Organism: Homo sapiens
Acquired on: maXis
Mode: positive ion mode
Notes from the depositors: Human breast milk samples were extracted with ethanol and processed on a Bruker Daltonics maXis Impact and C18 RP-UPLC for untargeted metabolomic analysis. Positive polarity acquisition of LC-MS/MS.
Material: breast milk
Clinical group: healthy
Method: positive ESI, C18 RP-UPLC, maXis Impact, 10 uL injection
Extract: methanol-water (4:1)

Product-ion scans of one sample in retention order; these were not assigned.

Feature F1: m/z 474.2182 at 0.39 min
strong (>30%): 132.102 86.097
medium (5-30%): 163.060 133.103 132.075
weak (<5%): 87.099 145.050 146.052 85.026

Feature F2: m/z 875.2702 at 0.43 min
strong (>30%): 362.097
medium (5-30%): 533.155 363.099 353.091
weak (<5%): 533.655 364.094

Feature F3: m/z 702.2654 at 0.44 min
strong (>30%): 362.097 163.060
medium (5-30%): 325.112 145.050 353.092 365.106 272.066 281.069 363.101 343.121

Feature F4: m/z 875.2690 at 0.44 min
strong (>30%): 362.097
medium (5-30%): 533.155 363.098
weak (<5%): 353.092 533.657 364.094 272.066

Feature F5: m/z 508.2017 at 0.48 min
strong (>30%): 166.086 120.081
medium (5-30%): 365.105 121.083 149.060 167.089 131.048
weak (<5%): 138.051 145.050 103.055

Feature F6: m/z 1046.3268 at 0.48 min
strong (>30%): 362.096 533.154
medium (5-30%): 533.655 365.106 363.100 534.159 325.111 343.124
weak (<5%): 366.138 163.059

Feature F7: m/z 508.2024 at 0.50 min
strong (>30%): 120.081 166.087
medium (5-30%): 365.107 121.084 149.060
weak (<5%): 131.049 103.054 167.088 145.049 127.041

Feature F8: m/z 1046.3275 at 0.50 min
strong (>30%): 362.097 533.155
medium (5-30%): 365.105 533.655 363.097 163.060 325.114 534.159
weak (<5%): 366.108 704.205

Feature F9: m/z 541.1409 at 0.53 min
strong (>30%): 277.002 397.043 379.034 295.012
medium (5-30%): 216.977 319.009 174.969 301.001 198.970 145.047

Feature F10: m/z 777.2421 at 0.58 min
strong (>30%): 435.127 362.096
medium (5-30%): 353.092 397.041 277.000 433.025 272.064 435.015 415.063 263.057

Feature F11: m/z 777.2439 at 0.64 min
strong (>30%): 435.125 362.096
medium (5-30%): 433.018 397.048 277.002 272.069 435.014 365.100 436.129 264.064

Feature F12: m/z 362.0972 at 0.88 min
strong (>30%): 263.062 200.042 207.022 182.031 161.021 189.005 305.092 176.027 203.051 138.032

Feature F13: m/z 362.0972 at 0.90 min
strong (>30%): 279.043 191.041 347.097 138.026 189.012 85.030 203.053 105.034 261.030 140.990

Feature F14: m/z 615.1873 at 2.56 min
strong (>30%): 337.106
medium (5-30%): 338.106 301.076
weak (<5%): 302.070 611.468 279.093 441.005 451.007 407.441 236.008

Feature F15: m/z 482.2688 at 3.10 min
strong (>30%): 482.266
medium (5-30%): 369.187 337.114 223.948 200.040 338.920 343.973 381.229 284.972 290.987

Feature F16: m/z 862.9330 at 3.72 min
strong (>30%): 228.172 183.149 157.134 211.144
medium (5-30%): 185.126 244.095 129.104 227.061 313.185 229.169

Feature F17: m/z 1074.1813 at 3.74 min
strong (>30%): 286.177
medium (5-30%): 287.184 385.242 183.153 189.122 244.090 211.145 366.144 979.107 774.734

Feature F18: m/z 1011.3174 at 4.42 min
strong (>30%): 268.166 226.118 566.334 770.411 340.176 169.134 780.947 367.237 410.239 883.506

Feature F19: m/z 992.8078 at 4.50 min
strong (>30%): 197.127 183.149 169.133 862.470 426.237 280.166 325.187 396.221 205.118 608.376

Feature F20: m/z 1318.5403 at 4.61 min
strong (>30%): 1143.646 1144.650 369.190 453.243 354.176 468.261 785.445 862.475 300.170 572.327

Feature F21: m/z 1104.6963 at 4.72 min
strong (>30%): 226.119 211.145 1072.058 1071.555 566.326 410.238 183.150 578.300 268.169 473.237

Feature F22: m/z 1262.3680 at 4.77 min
strong (>30%): 226.118 1072.060 183.148 410.238 211.144 367.234 268.165 318.142 453.243 465.213

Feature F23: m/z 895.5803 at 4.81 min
strong (>30%): 226.118 211.144 136.077 268.166 453.245 169.096
medium (5-30%): 340.174 245.129 183.149 410.239

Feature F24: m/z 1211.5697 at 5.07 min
strong (>30%): 226.119 183.148 211.143
medium (5-30%): 227.121 436.257 410.238 598.308 268.165 367.234 327.166

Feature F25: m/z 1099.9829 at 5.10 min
strong (>30%): 226.118 183.150 211.144 436.255
medium (5-30%): 453.243 323.174 198.125 197.127 473.243 227.122

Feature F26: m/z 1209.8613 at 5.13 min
strong (>30%): 226.119 211.147 436.257 183.150
medium (5-30%): 268.165 340.165 367.233 437.254 1059.613 323.172

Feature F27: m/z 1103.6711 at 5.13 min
strong (>30%): 226.120 183.150 436.257 211.144 323.171
medium (5-30%): 198.122 169.136 227.125 426.235 440.251

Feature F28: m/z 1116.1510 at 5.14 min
strong (>30%): 226.119 323.172 183.148 211.143 354.178 436.257 198.123
medium (5-30%): 511.283 268.167 268.128

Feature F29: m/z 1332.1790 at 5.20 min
strong (>30%): 268.129 226.118 286.140 381.215 399.224 436.258 211.146 511.286 624.367
medium (5-30%): 183.150

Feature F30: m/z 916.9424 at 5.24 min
strong (>30%): 226.118 183.150 323.169 211.143
medium (5-30%): 327.165 640.382 198.125 624.371 354.183 453.241
